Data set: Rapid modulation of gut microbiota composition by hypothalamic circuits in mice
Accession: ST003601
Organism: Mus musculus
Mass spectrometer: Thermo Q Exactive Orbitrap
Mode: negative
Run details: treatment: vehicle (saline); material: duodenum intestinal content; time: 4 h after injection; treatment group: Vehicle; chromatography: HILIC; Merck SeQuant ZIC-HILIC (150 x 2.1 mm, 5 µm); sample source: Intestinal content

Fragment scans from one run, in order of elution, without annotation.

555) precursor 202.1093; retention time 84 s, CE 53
very strong, over 50%: 202.1093. strong, 20 to 50%: 130.0887	158.1199. weak, up to 5%: 91.9885	91.9936	141.9186	155.9807	171.9646.

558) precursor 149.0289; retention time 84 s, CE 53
very strong, over 50%: 91.9887	91.9943	149.0288. strong, 20 to 50%: 75.9901.

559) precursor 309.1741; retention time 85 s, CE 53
very strong, over 50%: 79.9578	96.9612. strong, 20 to 50%: 95.9533	309.1746. weak, up to 5%: 80.9658	91.9908	122.9778.

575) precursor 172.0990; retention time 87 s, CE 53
very strong, over 50%: 86.4571	91.9902. strong, 20 to 50%: 53.3625	62.8666	69.9483	71.5000	81.6749	83.0712	83.3656	86.7079	99.5893	146.3022.

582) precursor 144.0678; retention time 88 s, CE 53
very strong, over 50%: 74.0250. medium, 5 to 20%: 100.0779	144.0678. weak, up to 5%: 71.9248	84.8789	102.0571.

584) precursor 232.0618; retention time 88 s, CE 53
very strong, over 50%: 108.0468	144.0468	173.0498	188.0726. strong, 20 to 50%: 136.0177	137.0213	152.0450	232.0617. medium, 5 to 20%: 61.0013	91.9890	109.0263	137.8323	165.8167	188.0379.

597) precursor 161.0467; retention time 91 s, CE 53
very strong, over 50%: 59.0138	89.0251	91.9910	99.0725	131.1058	149.8102	159.1127.

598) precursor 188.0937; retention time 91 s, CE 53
very strong, over 50%: 108.0548	109.0309. strong, 20 to 50%: 79.9579. medium, 5 to 20%: 74.0251	91.0199	108.0232	124.0493.

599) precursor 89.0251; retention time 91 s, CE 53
very strong, over 50%: 89.0252. weak, up to 5%: 71.0139	87.0094.

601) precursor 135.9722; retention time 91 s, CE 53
very strong, over 50%: 135.9724. medium, 5 to 20%: 79.9577	80.9656. weak, up to 5%: 90.0286	91.9891	105.9617.

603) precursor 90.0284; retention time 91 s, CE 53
very strong, over 50%: 90.0286. weak, up to 5%: 72.0174	88.0130.

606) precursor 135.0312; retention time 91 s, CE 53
very strong, over 50%: 89.0251. weak, up to 5%: 71.0139.

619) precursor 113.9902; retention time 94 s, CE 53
very strong, over 50%: 68.9959	69.9993. strong, 20 to 50%: 91.9896. medium, 5 to 20%: 74.0571.

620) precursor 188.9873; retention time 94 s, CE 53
very strong, over 50%: 110.0344. medium, 5 to 20%: 71.9734	79.9577	91.9913	100.9273	116.9225.

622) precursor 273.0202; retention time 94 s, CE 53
very strong, over 50%: 68.9959. strong, 20 to 50%: 89.0252	112.9871. weak, up to 5%: 182.9899.

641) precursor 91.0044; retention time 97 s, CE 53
very strong, over 50%: 76.9128.

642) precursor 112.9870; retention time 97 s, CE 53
very strong, over 50%: 68.9959. weak, up to 5%: 112.9871.

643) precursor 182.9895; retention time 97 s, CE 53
very strong, over 50%: 68.9958. strong, 20 to 50%: 112.9871.

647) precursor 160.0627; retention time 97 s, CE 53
very strong, over 50%: 88.0412	160.0629. strong, 20 to 50%: 91.9921. medium, 5 to 20%: 65.4336	72.3252	73.7609	93.7174	131.5369.

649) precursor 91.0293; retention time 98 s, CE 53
very strong, over 50%: 91.0294. weak, up to 5%: 58.9993	63.8082	86.6440.

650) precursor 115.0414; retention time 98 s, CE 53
very strong, over 50%: 115.0418. strong, 20 to 50%: 67.0992	68.9957	86.1176.

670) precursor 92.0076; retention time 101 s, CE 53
very strong, over 50%: 55.9031	59.9894.

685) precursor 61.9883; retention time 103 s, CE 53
very strong, over 50%: 61.9883.

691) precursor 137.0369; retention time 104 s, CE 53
very strong, over 50%: 93.0467. medium, 5 to 20%: 66.0350	91.0296	91.9907	137.0365.

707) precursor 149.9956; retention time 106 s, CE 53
very strong, over 50%: 106.0062	149.9958. strong, 20 to 50%: 53.6641	58.3763	70.0009	73.5824.

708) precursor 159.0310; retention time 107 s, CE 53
very strong, over 50%: 57.0346	59.0139	97.0302	120.1305.

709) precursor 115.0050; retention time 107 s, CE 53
very strong, over 50%: 71.0140. medium, 5 to 20%: 115.0051. weak, up to 5%: 68.9960	91.9907.

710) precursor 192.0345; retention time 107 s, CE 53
very strong, over 50%: 114.0578. strong, 20 to 50%: 91.9914	192.0354. medium, 5 to 20%: 54.9133	60.0678	64.9111	71.0140	137.9842.

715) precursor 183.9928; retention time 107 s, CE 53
very strong, over 50%: 68.9959. strong, 20 to 50%: 69.9993. medium, 5 to 20%: 50.0544	91.9897	94.0309	112.9872	113.9902	125.9099.

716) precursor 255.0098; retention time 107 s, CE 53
very strong, over 50%: 61.9884	89.0252. strong, 20 to 50%: 91.9900. medium, 5 to 20%: 60.0273.

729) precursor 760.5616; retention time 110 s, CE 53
very strong, over 50%: 59.0138. strong, 20 to 50%: 166.9535	214.7759	714.5569.

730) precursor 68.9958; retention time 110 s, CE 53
very strong, over 50%: 55.8964	67.4147	67.4892.

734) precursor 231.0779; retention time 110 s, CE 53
very strong, over 50%: 68.9959	74.0250. medium, 5 to 20%: 70.9847	91.9902	109.9698	114.1277.

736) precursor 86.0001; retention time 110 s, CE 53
very strong, over 50%: 86.0002. medium, 5 to 20%: 66.8837	79.0375	83.8837.

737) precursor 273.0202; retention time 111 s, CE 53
very strong, over 50%: 123.0468	194.0833. strong, 20 to 50%: 58.0300	68.9961	79.9578	122.0386. medium, 5 to 20%: 91.9902	152.8820.

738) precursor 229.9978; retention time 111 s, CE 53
very strong, over 50%: 68.9958. strong, 20 to 50%: 69.9994	112.9871. medium, 5 to 20%: 91.9926	99.0479	113.9903	161.8355.

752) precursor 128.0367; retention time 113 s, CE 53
very strong, over 50%: 128.0370. strong, 20 to 50%: 84.2637.

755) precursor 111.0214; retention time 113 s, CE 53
very strong, over 50%: 111.0214. weak, up to 5%: 67.0306	68.0136	79.9579	91.9911.

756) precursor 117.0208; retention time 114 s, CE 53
very strong, over 50%: 73.0297	75.0339. medium, 5 to 20%: 74.0331	91.9906	101.0144. weak, up to 5%: 69.9738	74.1092	99.0102.

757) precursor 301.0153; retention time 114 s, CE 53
very strong, over 50%: 73.0297	117.0208. medium, 5 to 20%: 68.9959	99.0097. weak, up to 5%: 78.9594	113.9826	239.2044	275.9326.

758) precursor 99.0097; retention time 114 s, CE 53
very strong, over 50%: 99.0099. strong, 20 to 50%: 91.9924. medium, 5 to 20%: 55.0188	57.9757	64.9911	71.0140	82.9447.

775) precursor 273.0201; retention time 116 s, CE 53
very strong, over 50%: 68.9958. strong, 20 to 50%: 89.0251	112.9871. weak, up to 5%: 68.9492	91.9927	181.9485	182.9899.

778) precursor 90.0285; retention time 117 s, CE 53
very strong, over 50%: 90.0286. weak, up to 5%: 70.1486	72.0177	84.4288	85.6752.

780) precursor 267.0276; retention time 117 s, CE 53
very strong, over 50%: 83.0144	91.9914	153.0213	187.8475. strong, 20 to 50%: 53.9698	79.9572	85.0306	156.0489.

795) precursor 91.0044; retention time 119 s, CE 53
very strong, over 50%: 73.9263.

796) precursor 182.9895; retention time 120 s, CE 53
very strong, over 50%: 68.9959. strong, 20 to 50%: 112.9872.

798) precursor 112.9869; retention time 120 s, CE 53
very strong, over 50%: 68.9959. weak, up to 5%: 91.9911	112.9872.

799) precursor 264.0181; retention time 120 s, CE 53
very strong, over 50%: 57.9756.

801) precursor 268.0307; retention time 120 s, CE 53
very strong, over 50%: 61.9883.

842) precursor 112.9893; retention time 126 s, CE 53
very strong, over 50%: 68.9959. medium, 5 to 20%: 112.9872.

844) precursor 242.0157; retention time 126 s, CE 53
very strong, over 50%: 112.9900	113.9929	144.0036. strong, 20 to 50%: 59.0141	71.0145.

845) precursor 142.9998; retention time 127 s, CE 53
very strong, over 50%: 51.9131	71.0141	75.0981	87.0094	91.9897.

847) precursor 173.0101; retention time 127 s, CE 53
very strong, over 50%: 91.9906	144.0039. strong, 20 to 50%: 112.9893	113.9934	127.8937.

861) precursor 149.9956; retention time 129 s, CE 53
very strong, over 50%: 149.9959. strong, 20 to 50%: 91.9934	106.0059	131.1623. medium, 5 to 20%: 56.0771	63.8963	110.9221.

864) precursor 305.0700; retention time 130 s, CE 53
very strong, over 50%: 96.9611. strong, 20 to 50%: 59.0138	79.9578. medium, 5 to 20%: 305.0705. weak, up to 5%: 196.9532	225.1141	291.1674.

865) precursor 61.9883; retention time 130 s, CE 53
very strong, over 50%: 61.9884.

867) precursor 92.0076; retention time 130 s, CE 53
very strong, over 50%: 90.0428.

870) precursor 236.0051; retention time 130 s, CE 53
very strong, over 50%: 61.9884. medium, 5 to 20%: 91.9883	91.9933	189.8470.

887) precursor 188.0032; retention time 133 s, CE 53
very strong, over 50%: 79.9577	108.0469. strong, 20 to 50%: 107.0390. medium, 5 to 20%: 91.9885	91.9948	188.0033. weak, up to 5%: 67.0726	72.9626.

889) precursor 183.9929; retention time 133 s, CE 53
very strong, over 50%: 68.9959	69.9993. strong, 20 to 50%: 113.9904. medium, 5 to 20%: 58.9063	61.0203	81.0625.

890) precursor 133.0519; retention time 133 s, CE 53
very strong, over 50%: 68.9958. strong, 20 to 50%: 91.9906	133.0522. medium, 5 to 20%: 71.0138	99.0510	128.0094.

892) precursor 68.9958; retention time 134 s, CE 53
very strong, over 50%: 69.0094. strong, 20 to 50%: 67.5899.

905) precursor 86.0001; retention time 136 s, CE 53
very strong, over 50%: 86.0003. medium, 5 to 20%: 52.3865	61.2705. weak, up to 5%: 51.3101	55.7377.
